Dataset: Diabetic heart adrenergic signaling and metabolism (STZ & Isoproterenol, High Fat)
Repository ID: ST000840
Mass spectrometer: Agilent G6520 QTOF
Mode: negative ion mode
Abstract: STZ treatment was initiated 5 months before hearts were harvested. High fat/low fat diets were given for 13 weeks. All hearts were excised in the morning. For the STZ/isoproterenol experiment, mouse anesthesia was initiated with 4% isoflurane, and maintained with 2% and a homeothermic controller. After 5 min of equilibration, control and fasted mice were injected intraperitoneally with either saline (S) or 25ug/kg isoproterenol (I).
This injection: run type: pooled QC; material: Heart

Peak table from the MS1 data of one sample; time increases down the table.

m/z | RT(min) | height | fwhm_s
307.248 | 1.99 | 3.8e3 | 15
242.165 | 1.99 | 3.5e3 | 13
239.226 | 1.99 | 3.1e3 | 15
599.211 | 1.99 | 3.0e3 | 13
443.305 | 1.99 | 2.2e3 | 11
308.272 | 1.99 | 2.0e3 | 13
657.537 | 1.99 | 1.9e3 | 14
341.198 | 1.99 | 1.8e3 | 13
418.271 | 1.99 | 1.6e3 | 11
297.112 | 1.99 | 1.6e3 | 11
726.519 | 1.99 | 1.5e3 | 8
479.183 | 1.99 | 1.3e3 | 7
239.151 | 1.99 | 9.8e2 | 17
705.963 | 1.99 | 8.3e2 | 21
277.202 | 2.01 | 4.3e3 | 14
265.097 | 2.01 | 3.0e3 | 16
581.937 | 2.01 | 2.7e3 | 18
322.260 | 2.01 | 2.1e3 | 14
447.141 | 2.01 | 2.0e3 | 8
672.531 | 2.01 | 1.9e3 | 18
465.146 | 2.01 | 1.5e3 | 9
385.163 | 2.01 | 1.4e3 | 13
170.019 | 2.01 | 1.4e3 | 15
997.982 | 2.01 | 1.2e3 | 18
85.024 | 2.01 | 1.2e3 | 14
134.042 | 2.01 | 1.2e3 | 10
265.238 | 2.01 | 1.2e3 | 11
564.296 | 2.01 | 9.8e2 | 11
644.574 | 2.03 | 2.0e3 | 9
257.224 | 2.03 | 1.6e3 | 9
662.259 | 2.03 | 1.6e3 | 16
343.210 | 2.03 | 1.4e3 | 13
385.158 | 2.03 | 1.4e3 | 9
115.034 | 2.03 | 1.4e3 | 14
632.574 | 2.03 | 1.2e3 | 5
686.577 | 2.03 | 9.6e2 | 17
846.590 | 2.03 | 9.4e2 | 8
355.149 | 2.03 | 8.4e2 | 12
108.989 | 2.04 | 2.5e3 | 23
144.037 | 2.04 | 2.4e3 | 24
295.231 | 2.04 | 2.1e3 | 11
297.236 | 2.04 | 1.8e3 | 6
345.265 | 2.04 | 1.7e3 | 15
313.240 | 2.04 | 1.4e3 | 12
411.250 | 2.04 | 1.2e3 | 7
228.192 | 2.04 | 1.0e3 | 10
223.157 | 2.04 | 8.6e2 | 9
269.230 | 2.06 | 2.4e3 | 7
168.056 | 2.06 | 2.2e3 | 22
207.061 | 2.06 | 1.8e3 | 12
407.140 | 2.06 | 1.4e3 | 9
205.148 | 2.06 | 1.2e3 | 5
343.302 | 2.06 | 1.1e3 | 7
634.588 | 2.08 | 3.1e3 | 15
474.203 | 2.08 | 3.0e3 | 6
163.052 | 2.08 | 2.6e3 | 18
123.004 | 2.08 | 2.1e3 | 14
660.237 | 2.08 | 1.9e3 | 22
359.100 | 2.08 | 1.5e3 | 8
523.262 | 2.08 | 9.7e2 | 6
110.934 | 2.08 | 8.6e2 | 8
683.549 | 2.09 | 2.5e3 | 6
648.603 | 2.09 | 2.4e3 | 15
646.587 | 2.11 | 4.4e3 | 12
642.552 | 2.11 | 4.3e3 | 9
311.275 | 2.11 | 3.6e3 | 14
371.051 | 2.11 | 3.1e3 | 12
285.086 | 2.11 | 2.8e3 | 17
644.569 | 2.11 | 2.5e3 | 14
213.115 | 2.11 | 2.3e3 | 16
473.362 | 2.11 | 2.2e3 | 13
193.062 | 2.11 | 2.2e3 | 18
694.607 | 2.11 | 2.0e3 | 9
149.001 | 2.11 | 1.9e3 | 10
699.496 | 2.11 | 1.8e3 | 5
134.040 | 2.11 | 1.7e3 | 14
405.278 | 2.11 | 1.4e3 | 14
312.280 | 2.11 | 1.3e3 | 13
372.053 | 2.11 | 1.3e3 | 10
793.278 | 2.11 | 1.0e3 | 8
706.602 | 2.13 | 3.7e3 | 6
551.315 | 2.13 | 3.5e3 | 14
445.338 | 2.13 | 2.9e3 | 6
263.103 | 2.13 | 2.1e3 | 20
314.075 | 2.13 | 1.6e3 | 7
91.016 | 2.13 | 1.4e3 | 7
404.288 | 2.13 | 1.2e3 | 13
850.471 | 2.14 | 3.7e3 | 7
849.476 | 2.14 | 3.6e3 | 8
802.546 | 2.14 | 2.2e3 | 23
302.052 | 2.14 | 1.7e3 | 17
724.501 | 2.14 | 1.2e3 | 11
593.332 | 2.14 | 1.1e3 | 9
744.558 | 2.14 | 1.1e3 | 7
906.427 | 2.14 | 8.5e2 | 6
821.594 | 2.16 | 4.4e3 | 12
600.491 | 2.16 | 4.0e3 | 6
449.156 | 2.16 | 3.8e3 | 12
419.276 | 2.16 | 3.6e3 | 8
819.594 | 2.16 | 3.4e3 | 16
847.596 | 2.16 | 3.3e3 | 12
748.502 | 2.16 | 3.2e3 | 12
820.579 | 2.16 | 2.9e3 | 15
260.060 | 2.16 | 2.9e3 | 11
845.589 | 2.16 | 2.9e3 | 6
222.087 | 2.16 | 2.6e3 | 21
849.610 | 2.16 | 2.4e3 | 8
869.539 | 2.16 | 2.4e3 | 8
834.560 | 2.16 | 2.2e3 | 9
824.562 | 2.16 | 2.1e3 | 16
768.517 | 2.16 | 1.9e3 | 14
816.526 | 2.16 | 1.8e3 | 10
778.539 | 2.16 | 1.4e3 | 13
899.574 | 2.16 | 1.4e3 | 10
743.576 | 2.16 | 1.3e3 | 10
746.492 | 2.16 | 1.3e3 | 29
509.338 | 2.16 | 1.3e3 | 4
263.032 | 2.16 | 1.2e3 | 15
269.044 | 2.16 | 1.2e3 | 14
599.501 | 2.16 | 1.2e3 | 6
547.273 | 2.16 | 1.2e3 | 18
724.513 | 2.16 | 1.0e3 | 29
937.972 | 2.16 | 9.9e2 | 22
858.562 | 2.16 | 8.4e2 | 6
796.558 | 2.18 | 3.3e3 | 14
421.284 | 2.18 | 3.2e3 | 10
753.522 | 2.18 | 2.6e3 | 16
447.306 | 2.18 | 2.6e3 | 9
603.468 | 2.18 | 2.1e3 | 6
1009.711 | 2.18 | 1.5e3 | 9
280.034 | 2.18 | 9.8e2 | 12
943.173 | 2.18 | 8.7e2 | 4
745.535 | 2.18 | 8.4e2 | 8
513.315 | 2.19 | 4.1e3 | 8
668.549 | 2.19 | 4.0e3 | 16
587.300 | 2.19 | 3.8e3 | 14
846.582 | 2.19 | 3.4e3 | 13
281.027 | 2.19 | 2.7e3 | 11
669.540 | 2.19 | 2.4e3 | 14
832.603 | 2.19 | 1.1e3 | 11
876.563 | 2.19 | 8.7e2 | 10
731.507 | 2.21 | 4.5e3 | 13
729.498 | 2.21 | 4.4e3 | 14
818.595 | 2.21 | 3.5e3 | 13
689.474 | 2.21 | 2.3e3 | 6
445.349 | 2.21 | 1.7e3 | 6
613.396 | 2.21 | 1.3e3 | 6
756.516 | 2.21 | 1.2e3 | 12
1165.221 | 2.21 | 9.3e2 | 14
851.474 | 2.21 | 8.9e2 | 8
199.028 | 2.21 | 8.6e2 | 13
1089.208 | 2.21 | 8.5e2 | 12
639.426 | 2.21 | 8.3e2 | 7
602.502 | 2.23 | 3.9e3 | 10
243.050 | 2.23 | 2.5e3 | 15
660.494 | 2.23 | 2.2e3 | 8
696.567 | 2.23 | 1.3e3 | 13
779.527 | 2.23 | 9.6e2 | 11
446.351 | 2.23 | 9.5e2 | 4
1017.188 | 2.23 | 9.2e2 | 13
633.472 | 2.23 | 8.3e2 | 8
1121.663 | 2.24 | 2.8e3 | 11
737.313 | 2.24 | 1.1e3 | 13
759.535 | 2.24 | 9.7e2 | 12
877.920 | 2.24 | 9.1e2 | 12
828.550 | 2.24 | 9.1e2 | 12
332.047 | 2.24 | 8.2e2 | 10
730.503 | 2.26 | 2.4e3 | 12
745.898 | 2.26 | 1.0e3 | 12
728.527 | 2.26 | 9.9e2 | 7
735.534 | 2.28 | 1.3e3 | 13
737.531 | 2.28 | 1.2e3 | 9
713.547 | 2.28 | 1.1e3 | 16
824.951 | 2.28 | 8.9e2 | 13
841.937 | 2.29 | 4.3e3 | 15
733.520 | 2.29 | 2.8e3 | 15
551.306 | 2.29 | 2.0e3 | 8
757.522 | 2.29 | 1.7e3 | 13
691.951 | 2.29 | 1.2e3 | 18
613.876 | 2.29 | 1.2e3 | 18
449.315 | 2.29 | 1.1e3 | 7
992.922 | 2.29 | 8.1e2 | 7
1112.948 | 2.31 | 2.1e3 | 18
1159.952 | 2.31 | 2.0e3 | 21
1121.982 | 2.31 | 1.6e3 | 25
845.602 | 2.31 | 1.6e3 | 7
698.573 | 2.31 | 1.5e3 | 9
636.189 | 2.31 | 1.3e3 | 17
700.567 | 2.31 | 1.3e3 | 11
263.028 | 2.31 | 1.0e3 | 8
135.885 | 2.31 | 9.4e2 | 7
758.536 | 2.31 | 9.3e2 | 8
699.540 | 2.31 | 9.0e2 | 6
695.483 | 2.31 | 8.1e2 | 11
136.884 | 2.33 | 2.8e3 | 11
711.542 | 2.33 | 2.3e3 | 15
124.000 | 2.33 | 2.3e3 | 14
755.518 | 2.33 | 2.0e3 | 15
709.517 | 2.33 | 1.9e3 | 14
717.505 | 2.33 | 1.4e3 | 7
637.182 | 2.33 | 1.3e3 | 12
523.268 | 2.33 | 1.3e3 | 14
993.913 | 2.33 | 1.2e3 | 13
719.515 | 2.33 | 1.1e3 | 12
321.061 | 2.34 | 4.1e3 | 7
991.917 | 2.34 | 2.4e3 | 16
751.540 | 2.34 | 2.0e3 | 14
515.133 | 2.34 | 1.6e3 | 10
737.544 | 2.34 | 1.4e3 | 4
618.517 | 2.34 | 1.3e3 | 5
637.189 | 2.34 | 1.3e3 | 17
615.871 | 2.34 | 9.7e2 | 13
827.545 | 2.34 | 9.4e2 | 12
889.932 | 2.34 | 8.5e2 | 13
211.068 | 2.36 | 4.4e3 | 8
643.530 | 2.36 | 3.2e3 | 12
635.184 | 2.36 | 3.0e3 | 13
661.474 | 2.36 | 2.6e3 | 7
395.078 | 2.36 | 1.9e3 | 10
660.237 | 2.36 | 1.4e3 | 5
1009.972 | 2.36 | 1.3e3 | 23
938.960 | 2.36 | 1.2e3 | 19
517.132 | 2.36 | 1.2e3 | 6
647.569 | 2.36 | 1.2e3 | 7
397.080 | 2.36 | 1.0e3 | 8
355.096 | 2.37 | 4.3e3 | 6
367.227 | 2.37 | 3.3e3 | 5
93.028 | 2.37 | 3.1e3 | 7
264.147 | 2.37 | 2.0e3 | 5
149.994 | 2.37 | 1.2e3 | 6
205.025 | 2.37 | 1.1e3 | 6
327.104 | 2.37 | 9.7e2 | 11
1124.630 | 2.39 | 3.6e3 | 6
331.252 | 2.39 | 2.8e3 | 6
357.096 | 2.39 | 1.7e3 | 13
146.073 | 2.39 | 1.5e3 | 6
129.014 | 2.39 | 1.4e3 | 9
476.293 | 2.39 | 1.1e3 | 7
663.292 | 2.39 | 9.6e2 | 5
1193.641 | 2.41 | 4.4e3 | 4
253.205 | 2.41 | 3.8e3 | 4
1048.538 | 2.41 | 3.5e3 | 5
1002.548 | 2.41 | 3.2e3 | 6
225.173 | 2.41 | 2.4e3 | 3
511.195 | 2.41 | 2.3e3 | 5
1024.535 | 2.41 | 2.1e3 | 4
838.529 | 2.41 | 2.0e3 | 14
271.089 | 2.41 | 2.0e3 | 5
251.189 | 2.41 | 1.9e3 | 4
632.335 | 2.41 | 1.8e3 | 5
1038.549 | 2.41 | 1.8e3 | 4
305.233 | 2.41 | 1.7e3 | 9
289.045 | 2.41 | 1.6e3 | 8
776.535 | 2.41 | 1.5e3 | 8
446.177 | 2.41 | 1.4e3 | 7
848.552 | 2.41 | 1.4e3 | 5
746.488 | 2.41 | 1.3e3 | 9
816.525 | 2.41 | 1.3e3 | 23
472.194 | 2.41 | 1.2e3 | 5
749.507 | 2.41 | 1.2e3 | 7
461.249 | 2.42 | 4.5e3 | 7
542.304 | 2.42 | 4.2e3 | 5
567.308 | 2.42 | 4.0e3 | 6
460.238 | 2.42 | 3.7e3 | 8
990.551 | 2.42 | 3.6e3 | 7
574.295 | 2.42 | 3.6e3 | 9
550.293 | 2.42 | 3.5e3 | 7
500.338 | 2.42 | 3.5e3 | 5
576.305 | 2.42 | 3.3e3 | 8
1018.579 | 2.42 | 3.2e3 | 6
1000.535 | 2.42 | 3.0e3 | 5
607.334 | 2.42 | 2.8e3 | 8
224.056 | 2.42 | 2.7e3 | 6
520.318 | 2.42 | 2.6e3 | 9
1014.550 | 2.42 | 2.0e3 | 5
271.214 | 2.42 | 1.9e3 | 7
277.202 | 2.42 | 1.9e3 | 8
472.308 | 2.42 | 1.4e3 | 7
601.310 | 2.42 | 1.3e3 | 6
678.326 | 2.42 | 1.1e3 | 8
804.568 | 2.42 | 1.0e3 | 6
620.329 | 2.42 | 9.4e2 | 5
778.551 | 2.42 | 8.9e2 | 10
1051.614 | 2.44 | 3.8e3 | 8
518.302 | 2.44 | 3.7e3 | 7
928.534 | 2.44 | 3.6e3 | 7
479.280 | 2.44 | 3.0e3 | 7
952.534 | 2.44 | 2.9e3 | 7
1103.671 | 2.44 | 2.8e3 | 5
267.184 | 2.44 | 2.4e3 | 7
551.295 | 2.44 | 2.4e3 | 8
954.546 | 2.44 | 1.9e3 | 8
423.235 | 2.44 | 1.8e3 | 7
942.552 | 2.44 | 1.7e3 | 6
526.291 | 2.44 | 1.6e3 | 5
616.311 | 2.44 | 1.4e3 | 6
1185.693 | 2.44 | 1.2e3 | 19
994.580 | 2.44 | 1.2e3 | 6
966.555 | 2.44 | 1.2e3 | 5
527.284 | 2.44 | 1.1e3 | 5
642.323 | 2.44 | 1.0e3 | 7
724.505 | 2.44 | 1.0e3 | 12
488.263 | 2.44 | 1.0e3 | 7
803.553 | 2.44 | 8.7e2 | 9
1107.692 | 2.44 | 8.5e2 | 6
468.230 | 2.46 | 3.9e3 | 8
496.261 | 2.46 | 3.9e3 | 8
1105.698 | 2.46 | 3.6e3 | 6
1025.595 | 2.46 | 3.6e3 | 9
930.551 | 2.46 | 3.5e3 | 8
958.580 | 2.46 | 3.5e3 | 6
241.070 | 2.46 | 3.4e3 | 10
570.323 | 2.46 | 3.1e3 | 8
608.357 | 2.46 | 2.8e3 | 6
957.567 | 2.46 | 2.3e3 | 8
465.276 | 2.46 | 2.2e3 | 10
124.993 | 2.46 | 2.0e3 | 9
970.581 | 2.46 | 1.8e3 | 6
478.288 | 2.46 | 1.8e3 | 7
544.302 | 2.46 | 1.7e3 | 11
125.026 | 2.46 | 1.6e3 | 10
944.568 | 2.46 | 1.6e3 | 6
491.218 | 2.46 | 1.5e3 | 8
419.239 | 2.46 | 1.5e3 | 8
451.264 | 2.46 | 1.5e3 | 8
972.597 | 2.46 | 1.3e3 | 6
470.289 | 2.46 | 1.3e3 | 4
497.257 | 2.46 | 1.3e3 | 8
981.566 | 2.46 | 1.1e3 | 6
430.962 | 2.46 | 1.1e3 | 17
750.520 | 2.46 | 1.0e3 | 14
78.954 | 2.46 | 1.0e3 | 7
946.581 | 2.47 | 4.4e3 | 7
1081.655 | 2.47 | 4.4e3 | 7
492.288 | 2.47 | 3.5e3 | 8
918.554 | 2.47 | 3.0e3 | 6
239.153 | 2.47 | 2.2e3 | 9
974.607 | 2.47 | 2.2e3 | 6
356.088 | 2.47 | 2.2e3 | 7
296.068 | 2.47 | 2.2e3 | 8
332.044 | 2.47 | 2.2e3 | 7
1027.597 | 2.47 | 2.1e3 | 8
243.184 | 2.47 | 1.7e3 | 7
503.273 | 2.47 | 1.2e3 | 9
466.286 | 2.47 | 1.1e3 | 8
202.097 | 2.47 | 1.1e3 | 11
444.279 | 2.47 | 9.6e2 | 5
611.379 | 2.47 | 9.1e2 | 8
242.170 | 2.47 | 8.8e2 | 6
334.040 | 2.47 | 8.2e2 | 6
590.288 | 2.49 | 4.5e3 | 9
277.047 | 2.49 | 4.2e3 | 28
241.171 | 2.49 | 3.1e3 | 6
634.359 | 2.49 | 3.0e3 | 8
431.201 | 2.49 | 2.8e3 | 7
619.321 | 2.49 | 1.6e3 | 8
597.370 | 2.49 | 1.3e3 | 9
215.153 | 2.51 | 2.8e3 | 6
467.178 | 2.51 | 1.9e3 | 6
493.191 | 2.51 | 1.6e3 | 7
509.223 | 2.51 | 1.6e3 | 5
495.205 | 2.52 | 2.3e3 | 6
521.219 | 2.52 | 1.9e3 | 9
213.134 | 2.52 | 1.9e3 | 4
588.242 | 2.52 | 1.7e3 | 7
336.312 | 2.52 | 1.2e3 | 16
944.905 | 2.52 | 8.7e2 | 13
794.922 | 2.54 | 9.5e2 | 7
581.935 | 2.56 | 9.7e2 | 21
271.086 | 2.56 | 8.8e2 | 10
136.883 | 2.57 | 1.1e3 | 19
132.993 | 2.57 | 1.0e3 | 9
505.176 | 2.57 | 9.5e2 | 25
856.502 | 2.57 | 8.3e2 | 26
187.123 | 2.59 | 2.3e3 | 10
263.032 | 2.61 | 1.5e3 | 17
253.082 | 2.61 | 8.5e2 | 19
154.937 | 2.62 | 1.8e3 | 56
465.107 | 2.62 | 9.2e2 | 13
227.192 | 2.62 | 8.2e2 | 8
672.512 | 2.64 | 9.8e2 | 10
117.029 | 2.64 | 8.7e2 | 10
848.470 | 2.66 | 3.7e3 | 19
258.062 | 2.66 | 1.5e3 | 12
818.571 | 2.66 | 1.0e3 | 9
193.061 | 2.67 | 1.6e3 | 18
116.955 | 2.67 | 1.2e3 | 23
519.091 | 2.67 | 1.1e3 | 23
112.043 | 2.69 | 2.8e3 | 30
604.294 | 2.69 | 1.7e3 | 9
248.960 | 2.69 | 1.1e3 | 49
672.520 | 2.69 | 9.0e2 | 22
380.958 | 2.69 | 8.4e2 | 16
849.474 | 2.71 | 1.8e3 | 19
265.029 | 2.71 | 1.6e3 | 20
580.312 | 2.71 | 1.6e3 | 6
818.592 | 2.71 | 1.2e3 | 23
851.474 | 2.71 | 9.4e2 | 20
269.042 | 2.71 | 8.2e2 | 9
514.272 | 2.72 | 1.4e3 | 11
